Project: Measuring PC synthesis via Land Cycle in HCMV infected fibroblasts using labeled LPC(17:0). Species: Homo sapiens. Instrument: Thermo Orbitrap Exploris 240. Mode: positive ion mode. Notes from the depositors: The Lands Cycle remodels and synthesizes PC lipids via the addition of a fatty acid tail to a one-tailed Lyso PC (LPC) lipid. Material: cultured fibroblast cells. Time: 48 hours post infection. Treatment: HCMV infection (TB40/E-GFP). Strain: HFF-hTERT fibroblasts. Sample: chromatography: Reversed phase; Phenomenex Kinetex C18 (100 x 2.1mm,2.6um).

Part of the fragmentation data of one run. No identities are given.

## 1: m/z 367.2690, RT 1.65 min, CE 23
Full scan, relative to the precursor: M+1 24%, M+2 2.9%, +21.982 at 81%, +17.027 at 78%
122.9374|59,
187.0679|66,
229.2660|67,
334.6959|64,
335.1031|100

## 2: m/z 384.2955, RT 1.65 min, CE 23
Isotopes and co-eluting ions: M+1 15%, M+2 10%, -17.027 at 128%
57.9317|68,
95.0620|67,
228.9657|100,
282.9767|66,
337.0428|74,
379.0114|71

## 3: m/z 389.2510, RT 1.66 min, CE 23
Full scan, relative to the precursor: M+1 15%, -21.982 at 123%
228.9646|1,
311.1363|1,
389.2507|100

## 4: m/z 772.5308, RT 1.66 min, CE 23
80.9479|54,
84.0233|50,
194.1388|66,
202.0892|100,
442.7244|64,
452.7508|56,
460.3383|67,
504.4225|56

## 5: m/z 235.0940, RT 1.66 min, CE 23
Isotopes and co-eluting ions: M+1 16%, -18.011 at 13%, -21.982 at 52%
166.0223|2,
179.1071|3,
217.1220|2,
235.0941|100

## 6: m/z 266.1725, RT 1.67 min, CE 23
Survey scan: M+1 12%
266.1726|100

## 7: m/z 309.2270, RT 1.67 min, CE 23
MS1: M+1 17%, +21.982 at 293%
54.8647|47,
55.5079|51,
63.0401|48,
70.7837|45,
87.9606|50,
104.6035|51,
116.5104|50,
202.0895|100,
204.6564|53

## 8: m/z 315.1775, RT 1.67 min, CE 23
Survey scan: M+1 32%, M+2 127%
80.9479|1,
315.1776|100

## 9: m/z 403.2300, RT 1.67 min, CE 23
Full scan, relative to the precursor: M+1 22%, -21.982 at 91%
61.9295|2,
83.9928|2,
83.9960|2,
111.0674|2,
179.0644|2,
202.0659|4,
228.9643|4,
345.4096|2,
346.1281|2,
403.2300|100

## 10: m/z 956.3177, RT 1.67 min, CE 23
430.6971|26,
432.6942|28,
488.6541|27,
490.6526|56,
546.6133|64,
548.6082|74,
550.6088|49,
604.5718|29,
606.5710|70,
662.5298|28,
664.5284|100,
666.5228|73,
724.4803|27,
780.4443|33

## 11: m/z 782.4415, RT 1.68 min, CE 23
256.8206|25,
314.7791|17,
372.7384|28,
374.7346|26,
430.6967|76,
432.6935|100,
434.6910|20,
488.6544|41,
490.6518|72,
546.6131|30,
548.6104|65,
550.6081|40,
606.5699|36,
608.5666|32

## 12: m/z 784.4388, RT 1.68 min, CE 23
256.8207|24,
314.7798|20,
316.7768|17,
372.7384|17,
374.7354|21,
430.6958|49,
432.6934|100,
434.6908|82,
488.6559|20,
490.6517|68,
548.6112|54,
550.6077|70,
552.6033|27,
608.5645|31

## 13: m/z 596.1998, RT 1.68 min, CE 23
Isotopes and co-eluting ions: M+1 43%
596.1995|100

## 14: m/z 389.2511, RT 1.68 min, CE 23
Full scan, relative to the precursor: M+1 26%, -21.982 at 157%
103.9488|100,
107.9705|85,
128.8440|95,
151.8666|98,
155.8993|90,
167.1504|93,
177.1584|90,
181.1983|97,
228.9603|89,
292.7504|93

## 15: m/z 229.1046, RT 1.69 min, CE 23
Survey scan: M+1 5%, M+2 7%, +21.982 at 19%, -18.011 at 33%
157.0837|1,
229.1045|100

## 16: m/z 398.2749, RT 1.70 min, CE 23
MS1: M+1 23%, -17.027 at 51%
186.0537|55,
202.0894|100,
228.9705|62,
264.8946|49,
278.8110|51,
320.1522|50

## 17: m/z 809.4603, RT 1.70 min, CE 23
256.8213|40,
372.7386|47,
374.7355|40,
399.7566|29,
430.6964|28,
432.6946|37,
457.7156|46,
459.7123|27,
488.6566|34,
490.6519|100,
517.6715|35,
548.6116|47,
575.6302|31,
608.5673|31

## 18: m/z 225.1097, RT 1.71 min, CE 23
53.0195|1,
78.0120|1,
92.8875|1,
115.9906|2,
126.1241|1,
190.8525|1,
193.0835|1,
207.0997|3,
207.1379|2,
225.1099|100

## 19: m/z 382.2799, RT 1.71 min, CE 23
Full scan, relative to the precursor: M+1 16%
67.0228|43,
88.0987|58,
165.8311|45,
172.1823|43,
193.8591|46,
198.9059|43,
219.2345|45,
228.9611|100,
228.9736|61,
237.0994|46,
265.1025|46,
293.3015|42,
295.1442|45,
328.3647|59

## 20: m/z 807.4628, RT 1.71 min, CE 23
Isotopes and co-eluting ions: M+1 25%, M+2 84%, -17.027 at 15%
254.8242|32,
256.8212|45,
372.7381|33,
430.6954|89,
455.7181|37,
457.7161|68,
488.6547|80,
490.6526|100,
515.6740|35,
546.6119|38,
548.6120|73,
573.6328|44,
575.6278|29,
606.5676|41

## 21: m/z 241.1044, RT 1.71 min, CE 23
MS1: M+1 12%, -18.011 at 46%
123.0110|4,
223.1115|4,
223.1491|5,
241.1048|100

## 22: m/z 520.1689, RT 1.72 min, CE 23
61.0225|1,
101.1060|1,
133.0858|2,
177.1118|2,
343.7204|2,
449.9137|2,
520.1684|100

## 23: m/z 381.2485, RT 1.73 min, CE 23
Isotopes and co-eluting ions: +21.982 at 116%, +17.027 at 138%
116.8689|100

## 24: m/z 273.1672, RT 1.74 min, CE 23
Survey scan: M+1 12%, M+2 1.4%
273.1669|100

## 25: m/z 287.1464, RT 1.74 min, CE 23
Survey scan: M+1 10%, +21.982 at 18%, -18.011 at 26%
269.1523|1,
287.1462|100

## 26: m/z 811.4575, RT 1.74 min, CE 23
202.0892|53,
256.8215|41,
258.8190|32,
374.7351|59,
432.6940|100,
434.6904|57,
457.7148|43,
459.7129|59,
461.7096|38,
488.6584|55,
490.6522|85,
517.6716|62,
519.6679|46,
550.6086|100

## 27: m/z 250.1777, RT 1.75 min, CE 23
64.0775|1,
65.0036|1,
112.9404|1,
228.9619|1,
250.1777|100

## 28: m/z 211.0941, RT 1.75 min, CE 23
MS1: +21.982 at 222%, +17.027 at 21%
128.9054|2,
151.8768|2,
193.0845|3,
211.0944|100

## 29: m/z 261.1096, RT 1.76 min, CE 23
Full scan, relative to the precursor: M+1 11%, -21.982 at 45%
204.8731|1,
228.9620|1,
240.7961|1,
261.1097|100

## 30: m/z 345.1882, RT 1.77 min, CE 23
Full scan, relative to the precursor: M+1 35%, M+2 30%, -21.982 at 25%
56.0496|1,
140.0308|1,
228.9559|1,
228.9684|2,
345.1851|100

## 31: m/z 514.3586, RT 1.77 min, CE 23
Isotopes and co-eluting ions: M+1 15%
131.9310|48,
225.8123|50,
300.1813|100,
301.1834|46,
372.7988|47

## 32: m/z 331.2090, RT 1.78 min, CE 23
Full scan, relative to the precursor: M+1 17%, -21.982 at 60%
331.2088|100

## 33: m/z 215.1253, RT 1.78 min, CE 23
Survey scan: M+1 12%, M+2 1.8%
215.0906|2,
215.1252|100,
215.1774|1

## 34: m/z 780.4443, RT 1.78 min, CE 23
254.8234|25,
256.8203|17,
314.7803|14,
370.7402|19,
372.7388|23,
428.6992|39,
430.6965|100,
432.6939|49,
488.6545|68,
490.6518|45,
546.6138|59,
548.6108|45,
604.5726|16,
606.5688|29

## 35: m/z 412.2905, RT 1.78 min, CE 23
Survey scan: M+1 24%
58.9353|75,
79.0986|69,
216.9330|80,
281.0095|72,
394.2391|100

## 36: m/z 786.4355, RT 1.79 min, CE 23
256.8208|19,
316.7771|16,
374.7344|27,
376.7324|23,
430.6970|22,
432.6937|74,
434.6909|100,
436.6891|30,
490.6521|29,
548.6094|22,
550.6077|64,
552.6036|54,
610.5625|24,
612.5590|17

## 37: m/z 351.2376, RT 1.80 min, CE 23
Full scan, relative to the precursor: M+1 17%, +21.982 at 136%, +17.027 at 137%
95.0765|100,
129.9554|100,
177.0051|88

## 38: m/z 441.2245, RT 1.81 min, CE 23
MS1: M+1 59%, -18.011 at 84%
120.9887|2,
180.8574|1,
228.9675|2,
276.0917|2,
340.3363|2,
366.1834|2,
441.2244|100

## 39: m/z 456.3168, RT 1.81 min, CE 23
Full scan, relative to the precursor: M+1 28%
92.0017|52,
111.8459|49,
133.0925|47,
162.8699|48,
225.7902|46,
228.9635|100,
315.0202|47,
363.8647|44,
373.9528|48,
400.9622|48

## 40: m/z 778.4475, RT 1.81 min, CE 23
196.8652|21,
228.9660|19,
254.8239|24,
312.7817|19,
370.7411|24,
372.7382|33,
428.6987|100,
430.6964|91,
486.6572|64,
488.6548|81,
544.6163|27,
546.6137|91,
602.5727|16,
604.5704|46

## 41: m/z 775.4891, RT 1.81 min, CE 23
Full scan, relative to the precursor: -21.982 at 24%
82.9455|75,
85.1141|82,
117.0110|76,
180.2109|85,
236.0638|81,
407.0328|95,
490.9073|87,
767.2776|100

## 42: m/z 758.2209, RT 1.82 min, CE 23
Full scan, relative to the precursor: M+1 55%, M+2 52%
167.0560|13,
221.0846|18,
225.0438|6,
239.0954|11,
281.0509|27,
295.1038|10,
299.0617|100,
299.0819|9,
355.0696|38,
359.0285|30,
415.0361|38,
429.0880|60,
503.1075|50,
758.2213|6

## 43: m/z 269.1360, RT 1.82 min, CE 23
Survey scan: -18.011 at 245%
81.0502|4,
122.8964|3,
155.9332|3,
228.9719|4,
251.1261|5,
269.1359|100

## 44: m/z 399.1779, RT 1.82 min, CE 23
69.0441|2,
76.9450|2,
80.9479|2,
83.8964|2,
204.0372|2,
228.9677|4,
327.9059|2,
341.1339|3,
399.1775|100

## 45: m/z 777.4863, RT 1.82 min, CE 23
183.1853|58,
228.9629|88,
254.8242|72,
332.6953|60,
351.9453|70,
372.7382|66,
405.0631|68,
418.9308|66,
430.6971|80,
486.6554|69,
488.6547|73,
546.6121|100,
667.8906|65

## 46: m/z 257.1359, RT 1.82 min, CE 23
80.9479|5,
98.0703|1,
133.0934|1,
138.9067|1,
140.9036|1,
225.0743|1,
257.1361|100

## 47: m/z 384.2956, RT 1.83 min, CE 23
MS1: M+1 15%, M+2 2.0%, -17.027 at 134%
55.2152|82,
55.8809|73,
67.0920|81,
72.8426|100,
106.3736|100,
134.4563|72,
274.0929|88,
300.3820|98

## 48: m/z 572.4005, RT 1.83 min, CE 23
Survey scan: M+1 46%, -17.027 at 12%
65.9999|42,
102.8520|39,
117.0912|100,
133.0859|45,
284.9352|38,
290.3562|38,
389.2000|39,
457.9651|36,
474.3558|41

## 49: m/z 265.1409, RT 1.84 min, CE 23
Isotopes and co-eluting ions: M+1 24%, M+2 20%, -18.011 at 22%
95.9914|2,
119.9964|2,
219.1593|2,
244.9240|2,
247.1311|3,
265.1410|100

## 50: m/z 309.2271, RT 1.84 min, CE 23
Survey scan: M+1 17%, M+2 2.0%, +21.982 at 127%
53.0329|26,
77.0499|30,
174.0581|100,
225.1620|26,
268.9254|27

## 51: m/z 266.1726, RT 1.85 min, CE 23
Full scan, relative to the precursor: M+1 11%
266.1726|100

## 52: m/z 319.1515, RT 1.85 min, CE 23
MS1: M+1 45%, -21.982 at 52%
102.9215|1,
207.9963|1,
234.0863|6,
283.0248|1,
305.0186|2,
319.1516|100

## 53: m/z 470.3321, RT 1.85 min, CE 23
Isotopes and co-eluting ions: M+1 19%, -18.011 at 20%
61.0006|86,
211.1352|80,
257.8776|100,
311.1085|88,
361.3935|90,
463.8408|93

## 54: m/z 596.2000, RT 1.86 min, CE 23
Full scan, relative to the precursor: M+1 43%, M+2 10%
202.0895|1,
228.9659|1,
596.1995|100

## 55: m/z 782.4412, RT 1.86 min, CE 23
256.8209|26,
372.7375|30,
374.7354|24,
428.7002|20,
430.6967|75,
432.6937|100,
434.6913|22,
488.6552|44,
490.6526|73,
546.6130|22,
548.6109|82,
550.6072|43,
606.5707|25,
608.5676|22

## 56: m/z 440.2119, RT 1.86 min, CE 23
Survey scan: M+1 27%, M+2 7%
50.0305|1,
92.8566|1,
101.1225|1,
145.0923|1,
228.9657|1,
431.8000|1,
440.2116|100

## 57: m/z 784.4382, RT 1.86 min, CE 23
256.8215|25,
258.8189|20,
316.7775|19,
374.7361|29,
376.7326|18,
430.6972|44,
432.6932|100,
434.6911|71,
490.6515|84,
548.6113|41,
550.6058|72,
552.6068|23,
608.5675|35,
610.5627|18

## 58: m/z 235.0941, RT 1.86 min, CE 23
60.9771|2,
84.9398|2,
179.1064|5,
217.1219|3,
235.0941|100

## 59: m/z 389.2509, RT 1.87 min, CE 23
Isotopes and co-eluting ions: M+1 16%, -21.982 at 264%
228.9703|1,
389.2507|100

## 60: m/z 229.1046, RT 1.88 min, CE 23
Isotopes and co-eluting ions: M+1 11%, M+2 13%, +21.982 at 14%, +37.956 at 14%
207.2594|1,
211.1483|1,
229.1045|100

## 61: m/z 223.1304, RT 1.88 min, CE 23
64.9809|3,
89.1129|3,
117.0920|3,
160.9764|3,
177.1276|4,
205.0858|2,
205.1222|4,
223.1313|100

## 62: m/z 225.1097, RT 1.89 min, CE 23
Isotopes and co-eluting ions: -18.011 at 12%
202.0894|4,
225.1102|100

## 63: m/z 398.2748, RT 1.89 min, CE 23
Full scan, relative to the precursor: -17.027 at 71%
96.0650|74,
228.9650|100,
259.7550|82,
349.9150|85

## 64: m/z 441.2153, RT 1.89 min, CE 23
50.9009|1,
58.0266|1,
160.9285|1,
173.9844|1,
180.9028|1,
300.2963|1,
441.2210|100

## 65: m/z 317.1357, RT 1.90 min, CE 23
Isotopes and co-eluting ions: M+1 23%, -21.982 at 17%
94.0333|1,
136.0692|1,
261.1297|1,
299.1637|1,
317.1362|100

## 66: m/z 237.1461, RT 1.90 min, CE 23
58.0730|3,
68.9093|2,
98.0107|2,
209.1173|8,
219.1744|3,
237.1464|100

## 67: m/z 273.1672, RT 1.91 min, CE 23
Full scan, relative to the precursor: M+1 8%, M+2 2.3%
273.0908|4,
273.1668|100

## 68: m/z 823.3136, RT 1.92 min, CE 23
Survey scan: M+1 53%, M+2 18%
185.7863|1,
202.0894|3,
751.2926|5,
763.0995|2,
823.3128|100

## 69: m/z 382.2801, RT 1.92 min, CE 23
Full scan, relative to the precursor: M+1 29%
138.8889|49,
188.2411|52,
202.0895|100,
255.0926|47,
266.3023|48

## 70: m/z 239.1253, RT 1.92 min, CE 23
96.8873|4,
99.9864|4,
125.0391|3,
221.1168|7,
221.1539|4,
225.0426|6,
239.1258|100

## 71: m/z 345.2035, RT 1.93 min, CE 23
127.1626|2,
163.2001|2,
203.1072|5,
227.9975|2,
238.9711|2,
301.7653|2,
308.7636|2,
345.2076|100

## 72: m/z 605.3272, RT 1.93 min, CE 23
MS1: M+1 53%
80.9477|2,
119.9242|2,
161.2007|1,
197.2265|2,
231.0438|1,
241.7574|2,
254.8234|5,
256.8205|3,
264.2564|2,
495.5839|1,
605.3267|100

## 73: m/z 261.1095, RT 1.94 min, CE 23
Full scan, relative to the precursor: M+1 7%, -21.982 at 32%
85.8701|1,
111.9325|1,
115.9522|1,
118.9230|1,
215.1794|1,
261.1097|100

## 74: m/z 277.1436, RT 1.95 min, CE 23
53.9890|2,
85.9183|2,
119.9748|2,
149.0232|5,
221.0817|3,
221.1169|2,
234.8233|2,
235.1697|4,
242.8000|2,
259.1701|2,
277.1414|100

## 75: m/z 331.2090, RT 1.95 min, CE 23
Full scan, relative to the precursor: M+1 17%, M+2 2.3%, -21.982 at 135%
331.1137|1,
331.1566|3,
331.1891|7,
331.2091|100

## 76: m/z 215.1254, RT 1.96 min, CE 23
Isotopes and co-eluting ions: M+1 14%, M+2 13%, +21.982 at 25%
51.0050|1,
186.8058|1,
197.1322|1,
215.1253|100

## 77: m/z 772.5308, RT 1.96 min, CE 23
112.8668|44,
147.9661|43,
202.0894|100,
265.0125|47,
306.7636|51,
620.2154|46

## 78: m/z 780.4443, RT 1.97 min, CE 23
254.8241|18,
256.8207|28,
314.7798|21,
370.7418|17,
372.7380|40,
428.7008|32,
430.6966|100,
432.6930|56,
488.6554|65,
490.6526|47,
546.6140|62,
548.6097|67,
604.5731|17,
606.5677|37

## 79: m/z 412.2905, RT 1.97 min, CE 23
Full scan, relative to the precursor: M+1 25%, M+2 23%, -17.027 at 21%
79.0358|56,
202.0895|100,
228.9693|100

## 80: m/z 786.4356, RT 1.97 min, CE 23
198.8631|17,
228.9674|19,
258.8181|22,
316.7780|19,
374.7332|26,
376.7323|29,
430.6972|18,
432.6933|72,
434.6901|100,
436.6886|48,
490.6550|30,
550.6085|44,
552.6037|81,
610.5627|27

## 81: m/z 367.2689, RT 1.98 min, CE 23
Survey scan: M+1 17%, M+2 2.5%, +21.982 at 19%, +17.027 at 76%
59.0491|19,
63.0429|12,
80.9480|20,
123.0117|13,
144.8985|13,
193.9892|12,
309.1054|100

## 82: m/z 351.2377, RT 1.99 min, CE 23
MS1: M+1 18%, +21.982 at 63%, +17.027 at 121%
69.0567|59,
140.9042|62,
206.7737|61,
269.0423|69,
318.9416|100,
332.9562|75

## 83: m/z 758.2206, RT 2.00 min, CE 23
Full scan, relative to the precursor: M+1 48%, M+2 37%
149.0449|12,
221.0845|18,
225.0430|12,
228.9658|11,
239.0950|18,
281.0506|30,
295.1036|6,
299.0615|100,
341.0187|13,
355.0700|39,
359.0277|32,
415.0363|44,
429.0881|52,
503.1070|45

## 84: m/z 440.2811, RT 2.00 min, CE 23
83.1058|8,
137.9036|8,
228.9666|9,
311.1296|100,
425.9454|8

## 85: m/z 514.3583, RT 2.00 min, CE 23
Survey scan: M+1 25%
59.0491|99,
79.9201|60,
94.9426|68,
124.0215|60,
214.8661|58,
228.9605|100,
228.9726|79,
233.1751|74,
300.1819|90,
349.3084|69,
384.1706|65

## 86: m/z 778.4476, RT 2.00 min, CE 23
202.0894|21,
254.8241|37,
256.8213|19,
312.7823|23,
370.7420|26,
372.7380|20,
428.7001|79,
430.6963|100,
486.6605|46,
488.6552|80,
544.6161|42,
546.6120|72,
604.5727|39,
662.5346|11

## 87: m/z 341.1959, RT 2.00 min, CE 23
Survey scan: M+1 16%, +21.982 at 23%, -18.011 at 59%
62.9816|10,
87.9189|8,
111.0920|8,
141.9109|9,
173.0246|8,
180.1634|8,
241.0668|9,
294.2574|8,
320.8226|8,
325.7628|8,
341.1936|100

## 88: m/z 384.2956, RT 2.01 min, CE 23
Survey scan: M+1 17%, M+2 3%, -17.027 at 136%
51.1261|67,
60.9527|77,
62.4475|77,
66.4197|68,
86.5807|91,
124.3111|85,
136.3843|79,
164.6210|69,
228.9647|100

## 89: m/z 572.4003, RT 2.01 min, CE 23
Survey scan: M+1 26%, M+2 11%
61.0742|39,
117.0912|77,
131.0701|60,
191.1856|49,
202.0895|100,
228.9672|68,
508.0212|50

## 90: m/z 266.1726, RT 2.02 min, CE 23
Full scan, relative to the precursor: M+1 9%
107.0492|1,
202.0661|1,
232.7650|1,
266.1722|100

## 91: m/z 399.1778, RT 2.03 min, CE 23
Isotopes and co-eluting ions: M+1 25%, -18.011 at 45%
58.0544|3,
182.2016|3,
229.1037|2,
245.8240|3,
250.9319|3,
399.1773|100
